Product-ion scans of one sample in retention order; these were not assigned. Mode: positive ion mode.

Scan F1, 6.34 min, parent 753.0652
389.952(155)
389.016(1035)
387.982(1528)
387.010(10000)
370.979(132)
370.024(105)
369.044(323)

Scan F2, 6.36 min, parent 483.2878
466.976(318)
466.009(2410)
465.010(10000)
448.007(259)
446.982(1225)
439.166(102)
428.975(237)
420.931(134)
317.966(385)
316.869(1709)
292.866(570)
291.939(117)
290.955(630)
273.904(441)
272.933(2646)
250.017(139)
248.926(786)
231.969(182)
230.954(1252)
228.986(398)
217.000(258)
175.030(215)
172.989(119)
147.149(143)
147.011(330)

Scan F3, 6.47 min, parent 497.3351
481.030(411)
479.998(3740)
479.484(145)
479.028(10000)
455.039(136)
454.549(134)
454.019(895)
453.035(3174)
435.000(102)
372.998(107)
331.913(392)
330.898(2150)
305.956(246)
304.921(1855)
300.940(112)
298.862(118)
288.940(266)
287.923(1031)
286.916(8032)
273.966(168)
272.925(870)
260.932(223)
258.894(116)
254.885(605)
243.842(216)
242.952(1373)
226.921(138)
224.931(213)
213.966(134)
212.960(553)
211.016(101)
187.046(110)
184.992(221)
172.922(245)
171.950(112)
147.081(612)

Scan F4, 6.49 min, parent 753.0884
737.237(791)
736.289(4050)
735.262(5117)
734.277(10000)
733.277(6875)
723.237(823)
722.978(547)
722.283(1995)
718.237(3145)
717.306(1058)
716.194(1174)
715.290(781)
707.193(625)
706.165(717)
705.319(712)
691.191(670)
690.303(691)
688.201(556)
646.116(573)
640.108(1471)
570.123(583)
558.132(671)
557.024(736)
552.265(833)
497.058(686)
405.066(1460)
403.988(1428)
402.999(2234)
390.046(612)
388.997(2639)
388.025(2128)
387.030(7461)
385.978(1236)
371.100(1932)
369.984(625)
369.082(1224)

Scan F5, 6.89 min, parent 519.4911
503.089(4609)
502.208(688)
501.965(550)
501.028(974)
500.017(252)
491.054(468)
488.015(896)
487.008(5176)
485.121(638)
476.962(707)
476.003(2118)
475.027(7964)
460.128(286)
456.990(453)
452.928(223)
447.045(900)
446.839(372)
443.982(426)
442.974(1636)
438.089(206)
436.959(541)
399.084(272)
394.861(265)
354.939(268)
352.858(475)
339.013(538)
328.995(10000)
327.022(202)
312.982(3604)
311.114(526)
292.991(264)
286.960(853)
256.974(550)
238.866(220)
195.178(235)
146.959(423)

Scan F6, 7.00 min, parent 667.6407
651.169(117)
650.169(3333)
649.225(10000)
648.477(164)
648.268(219)
647.321(213)
633.188(102)
632.204(3928)
631.243(7246)
630.746(197)
617.193(117)
454.050(1245)
453.098(4609)
358.961(381)

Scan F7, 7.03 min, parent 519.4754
502.999(659)
501.961(1338)
500.936(2184)
488.996(1302)
488.250(602)
487.984(894)
487.004(10000)
485.878(348)
485.149(505)
482.130(491)
477.036(1603)
475.942(1628)
474.967(4983)
472.915(1182)
464.122(697)
460.866(787)
449.084(375)
446.928(839)
442.897(777)
429.898(620)
420.959(504)
405.209(702)
402.991(510)
393.803(399)
387.006(472)
383.803(320)
355.834(379)
338.991(496)
328.987(2455)
313.025(923)
311.039(655)
301.929(839)
286.977(1094)
257.022(390)
253.843(1014)
213.866(900)

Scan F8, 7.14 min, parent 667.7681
651.392(139)
651.151(308)
650.580(181)
650.151(3308)
649.730(620)
649.193(10000)
648.523(144)
635.209(105)
633.187(454)
632.185(2981)
631.227(6426)
630.802(177)
454.026(1059)
453.051(3604)
359.003(198)

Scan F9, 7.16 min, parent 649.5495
633.191(309)
632.135(4741)
631.178(10000)
614.270(163)
613.127(222)
605.169(116)
562.184(108)
533.090(167)
454.013(782)
453.035(2145)
359.920(297)
358.966(1290)
341.961(369)
340.965(1567)
304.014(164)
303.019(398)
270.993(457)

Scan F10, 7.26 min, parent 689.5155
673.184(487)
672.220(1631)
671.202(4099)
653.242(124)
627.256(115)
495.022(363)
494.031(2487)
493.060(10000)
476.067(565)
475.086(1896)
467.015(226)
356.015(280)
355.031(294)
354.026(151)

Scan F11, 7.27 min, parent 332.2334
314.976(746)
314.007(7505)
305.034(2942)
304.018(10000)
295.966(496)
290.101(706)
289.043(2727)
286.001(1473)
278.010(512)
276.963(4226)
275.941(556)
263.986(1229)
261.960(1467)
260.089(759)
258.954(619)
257.961(822)
240.036(404)
235.964(461)
223.975(972)
209.990(1198)
197.973(1295)
191.983(424)
183.021(388)
181.969(4380)
179.946(1392)
169.888(468)
163.894(901)
154.985(514)
153.972(1030)
151.957(606)
149.075(1040)
139.911(465)
136.010(698)
135.058(909)
130.027(418)
106.982(589)

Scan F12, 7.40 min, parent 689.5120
673.282(113)
672.240(1049)
671.173(2632)
658.202(610)
653.267(124)
495.072(379)
494.047(2465)
493.035(10000)
477.021(101)
476.057(641)
475.054(1234)
467.024(163)
423.075(103)
387.949(138)
386.989(698)

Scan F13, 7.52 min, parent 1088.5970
1071.307(1460)
1070.448(3711)
1069.400(1963)
1068.495(2849)
972.277(1544)
891.336(1930)
890.315(3025)
787.340(861)
786.321(2520)
785.268(1154)
769.286(1164)
768.330(2878)
724.245(1511)
723.213(6050)
722.102(6304)
721.178(7227)
720.148(978)
704.168(1914)
678.166(960)
677.162(1874)
676.154(3262)
673.168(2081)
672.216(10000)
655.256(2397)
654.185(8062)
637.156(1165)
636.186(4126)
608.137(3059)
559.050(1470)
558.092(5376)
541.038(856)
540.102(3127)
523.064(1536)
522.057(5791)
482.052(897)
479.978(1295)

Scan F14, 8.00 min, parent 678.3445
662.287(633)
661.182(4429)
660.231(5596)
659.224(10000)
645.264(705)
644.216(511)
643.161(1752)
642.250(1373)
641.209(2371)
634.175(561)
633.125(878)
632.116(652)
629.059(481)
617.182(531)
606.142(1233)
597.193(490)
596.320(645)
596.089(526)
560.250(529)
547.184(631)
534.911(683)
499.065(659)
483.017(4426)
482.003(2200)
481.065(4309)
464.905(736)
463.081(943)
439.160(496)
429.040(1777)
427.995(8555)
387.073(1271)
376.073(589)
375.059(3821)
368.913(786)
340.932(549)
325.023(824)

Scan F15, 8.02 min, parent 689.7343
673.175(496)
672.216(949)
671.208(2529)
670.259(145)
661.279(226)
660.179(151)
659.207(10000)
654.321(104)
653.191(133)
646.185(179)
645.148(224)
627.174(103)
601.289(107)
576.181(109)
494.996(160)
494.044(1031)
493.053(3147)
476.052(142)
475.037(302)
463.020(583)
422.936(105)
398.003(411)
396.946(1377)
326.016(360)
325.003(2124)
314.940(271)

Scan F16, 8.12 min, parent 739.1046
722.262(808)
721.223(2891)
720.211(127)
719.906(125)
719.229(567)
704.083(182)
703.257(159)
701.284(203)
678.277(108)
625.977(195)
625.141(104)
544.634(126)
544.082(1621)
543.627(615)
543.098(10000)
542.346(168)
526.148(1697)
525.631(284)
525.165(7700)
524.552(110)
508.099(873)
507.720(119)
507.109(4946)
505.062(151)
489.135(571)
455.059(193)
438.015(144)
437.048(679)
357.917(134)
357.000(265)

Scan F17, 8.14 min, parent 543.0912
526.100(2612)
525.123(10000)
524.269(166)
523.152(247)
508.121(2161)
507.099(7056)
506.616(297)
490.076(382)
489.060(876)
479.083(323)
461.110(191)
455.062(464)
451.046(121)
443.080(451)
438.104(137)
437.061(254)
432.986(164)
425.061(203)
419.017(123)
405.043(304)
387.044(377)
383.028(193)
358.999(357)
358.043(203)
356.997(814)
355.006(348)
339.005(337)
321.038(403)
303.053(139)
276.981(116)
265.033(325)
258.960(113)
247.016(174)
231.047(166)
190.919(132)
179.080(109)

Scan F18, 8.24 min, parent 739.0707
722.268(408)
721.979(154)
721.235(2194)
720.648(107)
720.135(307)
719.236(306)
703.123(178)
685.212(163)
544.580(196)
544.122(2295)
543.131(10000)
542.187(182)
541.163(416)
526.197(1110)
525.782(361)
525.150(6714)
508.073(784)
507.062(2866)
504.980(181)
497.081(118)
490.157(237)
489.066(429)
443.035(110)
437.118(184)
405.013(117)
357.975(104)
356.931(215)
321.018(129)

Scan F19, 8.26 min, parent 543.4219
527.085(166)
526.118(2900)
525.115(10000)
524.204(137)
510.103(298)
509.137(300)
508.082(1981)
507.087(7051)
506.545(168)
490.106(439)
489.083(818)
481.168(155)
479.021(219)
455.098(443)
443.067(198)
437.051(201)
418.966(115)
412.103(346)
411.044(616)
404.960(182)
388.046(182)
387.064(408)
358.926(153)
358.013(215)
357.003(486)
355.103(229)
339.034(214)
329.068(211)
321.131(319)
320.870(151)
311.089(158)
303.055(118)
276.891(200)
249.020(121)
247.010(128)
222.959(123)

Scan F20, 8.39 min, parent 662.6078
646.285(4868)
645.209(5205)
644.177(2366)
643.298(827)
643.155(3215)
642.544(674)
629.125(992)
628.306(3704)
627.201(2454)
617.166(906)
607.181(717)
591.151(948)
582.149(549)
581.259(881)
581.062(2365)
579.036(1093)
563.128(3096)
562.125(521)
561.129(3638)
551.119(665)
545.079(1383)
509.086(578)
505.073(1753)
504.090(3306)
503.162(972)
468.037(517)
467.023(10000)
466.051(673)
451.956(570)
430.058(533)
428.990(1949)
427.951(986)
413.030(1106)
411.979(2527)
382.941(1026)
311.018(555)

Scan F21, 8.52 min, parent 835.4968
818.331(1947)
817.941(296)
817.307(5811)
816.377(1400)
815.380(2053)
803.226(175)
802.360(432)
801.346(778)
800.422(750)
799.302(1345)
782.346(319)
781.254(423)
776.053(212)
753.275(228)
751.290(245)
748.705(206)
748.221(1141)
747.808(444)
747.255(7847)
746.612(308)
730.214(1514)
729.276(5430)
728.564(233)
728.085(212)
712.286(2046)
711.263(3975)
639.174(364)
552.172(702)
551.661(304)
551.130(2061)
543.251(213)
534.165(2617)
533.158(10000)
532.682(195)
525.187(374)
515.191(409)

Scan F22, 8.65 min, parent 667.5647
651.203(444)
650.185(3186)
649.214(10000)
648.271(432)
647.266(197)
632.196(838)
631.217(1766)
630.223(128)
624.230(239)
623.223(1340)
622.273(282)
621.153(481)
620.110(208)
613.204(234)
606.195(200)
605.158(773)
604.204(437)
603.190(1055)
588.252(202)
587.120(121)
586.268(237)
585.237(366)
578.203(141)
577.231(333)
561.262(133)
559.202(353)
533.138(119)
515.118(123)
472.053(116)
471.061(382)
454.045(124)
453.039(585)
435.022(130)
419.905(189)
355.073(258)
287.026(418)

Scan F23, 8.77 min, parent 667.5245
651.209(164)
650.161(2295)
649.190(10000)
648.268(1857)
647.218(454)
632.182(2191)
631.188(4143)
623.245(556)
622.288(144)
621.217(270)
613.201(192)
605.257(541)
604.202(282)
603.265(487)
588.237(153)
587.188(235)
586.231(277)
585.153(722)
567.202(143)
562.068(144)
561.164(416)
545.022(148)
543.098(203)
534.163(183)
533.135(359)
473.070(213)
471.144(134)
470.965(138)
454.067(146)
453.026(520)
444.987(131)
347.963(232)
318.838(172)
291.021(238)
288.066(190)
287.049(405)

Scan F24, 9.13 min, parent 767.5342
750.246(460)
749.263(1012)
748.346(195)
747.356(455)
731.298(196)
699.112(224)
698.167(4587)
697.221(10000)
681.156(246)
680.224(1539)
679.242(3142)
662.281(264)
661.279(515)
635.269(106)
602.187(172)
601.214(290)
493.050(124)
490.994(102)
422.979(126)
404.954(122)
275.044(759)

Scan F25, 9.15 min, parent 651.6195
635.095(119)
634.184(3892)
633.662(332)
633.189(10000)
632.376(712)
631.358(207)
631.164(207)
617.304(169)
616.194(2207)
615.221(3665)
606.226(161)
605.229(275)
588.258(144)
587.223(228)
520.054(240)
519.127(224)
456.120(145)
455.047(216)
454.069(239)
452.983(182)
438.919(155)
438.035(797)
437.043(2277)
410.132(102)
358.984(249)
274.981(152)

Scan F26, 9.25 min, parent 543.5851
527.126(226)
526.930(191)
526.089(2455)
525.107(10000)
509.027(234)
508.133(2260)
507.113(5537)
489.082(157)
479.154(166)
436.991(196)
357.956(185)
357.022(933)
355.013(362)
231.056(109)

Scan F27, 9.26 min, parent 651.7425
635.244(226)
634.114(3484)
633.235(10000)
632.673(175)
632.268(206)
632.016(116)
631.423(177)
617.195(247)
616.197(3735)
615.235(6372)
438.061(1037)
437.051(3682)
359.031(324)

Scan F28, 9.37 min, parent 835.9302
819.419(1649)
818.451(5684)
817.487(10000)
816.495(264)
800.389(355)
799.454(442)
790.438(360)
789.525(914)
771.531(160)
605.127(169)
563.209(400)
562.201(1440)
561.236(3987)
544.236(359)
543.219(880)
540.135(1013)
539.189(2476)
525.129(131)
515.236(170)
514.057(282)
513.130(2189)
495.124(530)
487.176(243)
457.086(210)
425.062(185)
424.022(241)
398.047(166)
380.086(927)
375.035(599)
374.035(3247)
370.064(497)
318.975(234)
286.961(128)
277.067(177)
258.972(137)
239.078(144)

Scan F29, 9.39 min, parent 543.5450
527.144(1204)
526.110(2281)
525.123(10000)
524.717(567)
524.300(249)
524.088(903)
509.216(443)
508.134(3064)
507.137(8838)
506.050(439)
490.024(378)
489.052(319)
481.137(232)
479.013(242)
471.033(154)
459.129(150)
447.929(155)
438.959(166)
435.227(226)
402.063(169)
383.969(194)
383.031(555)
365.080(158)
357.920(269)
357.012(731)
355.060(494)
349.056(168)
300.952(166)
298.116(153)
286.938(152)
271.874(193)
271.273(210)
270.866(166)
270.084(192)
249.034(191)
241.813(202)

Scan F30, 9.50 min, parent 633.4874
617.124(427)
616.155(3843)
615.182(10000)
597.320(101)
546.130(156)
545.071(135)
519.122(108)
518.142(546)
517.103(312)
438.050(610)
437.057(2233)
359.968(231)
358.953(1149)
341.987(224)
341.028(1458)
286.994(550)
276.033(102)
275.021(141)
271.984(116)
270.946(497)

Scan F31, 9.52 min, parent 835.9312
819.406(1277)
818.439(4492)
817.450(10000)
816.479(768)
816.310(1582)
815.503(1075)
806.253(284)
803.358(398)
801.298(285)
800.283(748)
799.373(1205)
798.260(327)
791.273(328)
790.375(370)
789.556(978)
639.216(568)
562.219(859)
561.198(2058)
559.266(301)
556.226(273)
555.197(599)
546.243(536)
545.274(1154)
543.214(411)
541.096(267)
539.157(1683)
529.084(350)
514.138(400)
513.165(1388)
503.074(262)
396.009(352)
390.016(858)
380.144(342)
375.029(295)
374.013(1909)
319.125(320)

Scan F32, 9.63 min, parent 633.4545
617.234(151)
616.151(3408)
615.212(10000)
614.290(330)
613.141(249)
597.137(101)
595.307(104)
589.292(104)
589.042(133)
587.217(130)
552.192(344)
551.138(1200)
545.153(221)
519.107(227)
518.178(740)
517.141(1077)
438.001(750)
437.043(2734)
424.991(320)
360.020(225)
358.952(1154)
342.041(542)
340.963(1340)
288.025(123)
287.014(562)
275.046(144)
270.972(380)

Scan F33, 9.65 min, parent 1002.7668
985.472(3594)
984.520(6304)
983.500(6855)
982.564(10000)
966.484(925)
965.465(792)
964.467(822)
956.478(592)
954.578(594)
836.449(517)
835.493(786)
805.324(525)
729.370(974)
728.371(1810)
727.322(1646)
726.335(3284)
710.355(1443)
709.308(715)
708.350(2227)
707.303(1445)
706.310(3486)
705.218(1300)
704.281(3203)
681.301(961)
680.306(2162)
679.335(1197)
678.263(3677)
542.177(892)
541.141(2473)
540.089(604)
539.127(1985)
534.102(752)
533.138(937)
380.132(1123)
374.015(854)
370.070(524)

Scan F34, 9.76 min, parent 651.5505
634.105(3245)
633.208(10000)
632.495(275)
632.249(651)
631.289(860)
616.233(1333)
615.260(2756)
606.195(103)
605.296(276)
597.301(193)
588.240(184)
587.188(152)
585.211(160)
567.167(196)
520.162(187)
519.170(643)
501.180(117)
456.046(157)
455.126(485)
453.057(132)
438.087(433)
437.063(1301)
409.144(126)
358.983(234)
275.044(149)
247.019(117)

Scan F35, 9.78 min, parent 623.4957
607.105(718)
606.187(3169)
605.214(10000)
603.133(377)
588.172(2137)
587.178(4460)
579.206(327)
578.174(1249)
577.195(3896)
570.168(668)
569.190(1454)
559.164(1012)
536.047(376)
535.111(1337)
519.127(630)
518.113(718)
517.125(2710)
482.051(1354)
481.104(1260)
440.028(2261)
439.013(8677)
438.035(2279)
437.079(4434)
425.962(299)
410.083(364)
409.057(1654)
368.997(475)
318.985(1146)
312.999(815)
303.077(588)
300.947(323)
289.044(341)
288.022(1426)
287.013(6836)
276.064(337)
275.011(1288)

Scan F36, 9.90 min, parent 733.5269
653.018(230)
652.808(191)
652.558(227)
652.191(2603)
651.675(878)
651.208(9482)
650.342(151)
635.153(168)
634.190(5059)
633.210(10000)
606.245(276)
605.225(186)
604.954(208)
455.068(324)

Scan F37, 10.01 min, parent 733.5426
653.153(109)
652.709(257)
652.175(3379)
651.613(522)
651.218(10000)
635.302(122)
634.202(2407)
633.228(4651)

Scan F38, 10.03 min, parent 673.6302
657.213(696)
656.206(2236)
655.183(5703)
647.213(313)
646.227(1014)
645.207(2091)
643.295(301)
641.155(272)
631.288(362)
630.246(1140)
629.226(2690)
628.210(135)
627.196(613)
613.235(124)
612.246(369)
611.158(964)
593.286(143)
588.087(186)
587.165(438)
586.282(276)
585.228(698)
568.109(127)
567.135(161)
560.125(152)
543.093(154)
504.201(222)
503.128(531)
479.009(148)
478.089(742)
477.047(1221)
406.977(621)
382.995(445)
381.998(1945)
380.982(10000)
340.976(623)
314.965(1326)

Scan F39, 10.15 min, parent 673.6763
657.201(876)
656.200(1287)
655.179(3616)
654.240(323)
646.254(591)
645.218(1693)
643.218(10000)
631.389(190)
630.230(516)
629.216(2487)
627.300(232)
627.060(192)
612.195(665)
611.182(489)
601.215(169)
591.204(183)
587.256(229)
587.016(191)
585.256(531)
567.152(292)
559.131(163)
557.176(236)
543.196(160)
489.076(178)
478.049(784)
477.030(2979)
447.026(3281)
407.950(159)
406.978(671)
382.994(195)
382.025(1407)
380.978(8979)
353.052(220)
340.999(1565)
315.942(192)
314.986(541)

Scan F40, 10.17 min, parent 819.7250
803.462(226)
802.264(3845)
801.351(10000)
800.521(551)
799.352(298)
784.299(2554)
783.326(4441)
766.302(823)
765.287(1285)
764.375(223)
757.267(168)
756.329(602)
755.328(590)
738.180(191)
737.233(450)
736.335(296)
735.273(381)
732.260(374)
731.289(1448)
714.220(370)
713.262(857)
696.270(455)
695.333(625)
624.249(390)
623.231(673)
621.215(187)
606.238(407)
605.265(1077)
588.280(330)
587.200(1268)
570.238(931)
569.230(1993)
535.134(320)
518.105(594)
517.152(986)
439.100(382)

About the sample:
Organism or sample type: Fungi
Mass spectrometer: amaZon X
Preparation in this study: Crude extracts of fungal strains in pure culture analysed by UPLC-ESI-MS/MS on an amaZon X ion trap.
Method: UPLC-ESI-MS/MS, amaZon X
Setting: root endosphere isolate
Material: crude extract of pure fungal culture
Data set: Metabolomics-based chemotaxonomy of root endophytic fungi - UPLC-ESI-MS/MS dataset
